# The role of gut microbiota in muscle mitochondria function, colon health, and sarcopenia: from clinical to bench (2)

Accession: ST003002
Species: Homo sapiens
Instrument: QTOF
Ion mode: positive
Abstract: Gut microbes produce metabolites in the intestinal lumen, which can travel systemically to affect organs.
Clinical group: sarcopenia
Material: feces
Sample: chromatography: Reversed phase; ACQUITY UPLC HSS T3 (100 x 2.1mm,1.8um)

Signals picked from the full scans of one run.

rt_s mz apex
408 303.232 1.1e3
408 89.060 3.6e2
408 316.284 3.1e2
408 315.195 1.6e3
408 373.199 1.5e3
408 333.204 1.2e3
408 349.274 6.6e2
408 421.256 3.8e2
408 509.205 3.2e2
410 207.138 1.3e3
410 119.085 3.5e2
410 375.193 1.4e3
410 283.206 1.3e3
410 289.216 1.2e3
410 159.117 6.9e2
410 189.163 6.3e2
410 93.070 4.5e2
410 382.295 4.5e2
410 105.070 3.6e2
410 273.221 3.5e2
411 187.148 9.8e2
411 133.102 4.7e2
411 91.055 4.1e2
412 394.343 6.9e2
412 529.889 3.9e2
412 109.065 3.1e2
413 291.229 1.4e3
413 241.179 3.4e2
414 277.179 1.1e3
414 359.183 1.0e3
414 365.193 3.1e2
415 419.138 7.9e2
415 335.183 7.0e2
415 385.378 5.1e2
416 655.275 1.5e3
416 292.191 9.9e2
416 727.345 7.3e2
416 465.282 4.0e2
416 267.195 3.2e2
416 423.273 3.0e2
417 293.210 1.1e3
417 328.248 7.8e2
417 130.159 4.0e2
417 321.242 3.7e2
417 463.266 3.7e2
417 743.340 1.0e3
417 349.198 4.4e2
417 369.224 3.0e2
418 346.258 8.9e2
418 283.190 3.4e2
418 361.235 4.6e2
418 507.291 4.3e2
418 303.232 4.0e2
419 467.298 3.3e2
419 239.163 2.9e2
420 515.298 3.5e2
420 221.153 4.2e2
420 286.274 3.6e2
420 561.338 3.5e2
420 391.283 2.9e2
421 311.269 5.6e2
421 473.288 5.1e2
421 445.256 3.1e2
421 277.218 5.8e2
421 338.967 5.5e2
421 375.214 4.9e2
421 163.133 4.8e2
421 259.208 4.2e2
422 267.196 3.1e2
422 305.248 4.0e2
422 255.195 3.8e2
422 263.162 3.3e2
424 491.372 7.8e2
424 505.277 3.8e2
424 531.364 2.9e2
424 301.217 3.1e2
425 425.288 3.2e2
425 287.139 6.2e2
425 655.275 5.0e2
425 321.169 3.4e2
426 287.236 1.0e3
426 345.240 4.6e2
426 157.974 3.6e2
426 189.091 1.0e3
426 233.128 4.7e2
426 369.224 3.4e2
427 351.214 9.2e2
427 303.232 6.7e2
427 262.981 6.2e2
427 361.235 4.2e2
427 321.242 3.7e2
427 364.269 3.5e2
428 470.383 6.8e2
428 180.101 4.9e2
429 617.329 7.2e2
429 330.206 4.3e2
430 342.373 5.8e2
430 323.183 3.3e2
431 311.221 6.0e2
431 364.269 4.0e2
431 253.216 5.5e2
431 463.264 3.9e2
431 240.987 3.3e2
431 465.281 3.2e2
432 289.293 4.5e2
432 301.216 3.9e2
432 491.297 6.5e2
432 493.313 6.4e2
432 545.343 4.6e2
432 515.296 3.9e2
433 520.331 3.5e2
433 531.364 3.4e2
433 803.540 1.0e3
433 429.239 4.5e2
433 287.236 3.7e2
433 561.338 3.5e2
433 498.353 3.1e2
433 543.329 2.9e2
434 373.273 9.6e2
434 563.353 5.9e2
434 95.085 3.8e2
434 458.362 5.3e2
434 94.041 4.9e2
434 359.219 3.9e2
434 355.262 3.5e2
435 380.316 5.0e2
435 411.272 4.6e2
436 376.176 6.5e2
437 465.179 3.3e2
437 291.268 3.3e2
438 300.290 4.8e2
438 180.978 1.2e3
438 335.219 7.5e2
438 258.279 4.5e2
439 275.203 9.9e2
439 475.303 8.1e2
440 392.315 1.5e3
440 256.964 1.3e3
440 390.357 1.1e3
440 414.298 7.6e2
440 609.293 6.5e2
440 107.967 4.7e2
440 356.294 8.0e2
440 374.305 6.6e2
440 531.365 5.2e2
441 289.252 5.1e2
441 437.193 1.3e3
441 432.238 7.4e2
441 119.085 6.9e2
441 453.167 3.8e2
441 270.279 3.5e2
442 519.414 5.2e2
442 303.231 9.5e2
442 541.396 4.6e2
442 297.242 3.0e2
443 361.235 1.4e3
443 321.242 1.0e3
444 240.987 3.4e2
444 718.335 3.2e2
445 359.219 6.6e2
445 337.235 4.1e2
445 533.307 5.4e2
445 620.414 4.8e2
446 484.362 3.7e2
446 465.282 4.6e2
447 807.572 1.6e3
447 415.282 9.2e2
447 489.282 5.4e2
447 339.267 5.1e2
447 515.297 4.2e2
447 463.266 4.0e2
448 375.289 7.8e2
448 514.349 7.1e2
448 447.271 5.4e2
448 492.367 4.9e2
448 518.316 3.2e2
448 533.342 2.9e2
448 521.344 6.3e2
448 547.359 4.8e2
448 537.338 4.1e2
448 472.272 3.8e2
449 515.364 3.4e2
450 581.238 7.2e2
450 445.255 3.0e2
450 269.211 1.0e3
450 291.193 7.6e2
450 319.226 5.3e2
450 104.993 5.2e2
450 338.967 4.4e2
450 583.253 3.7e2
450 507.366 3.1e2
451 529.889 3.8e2
451 281.247 5.7e2
451 477.320 4.6e2
451 297.242 4.2e2
451 158.997 3.3e2
451 409.256 3.1e2
452 251.200 7.3e2
452 317.211 6.4e2
452 337.235 4.9e2
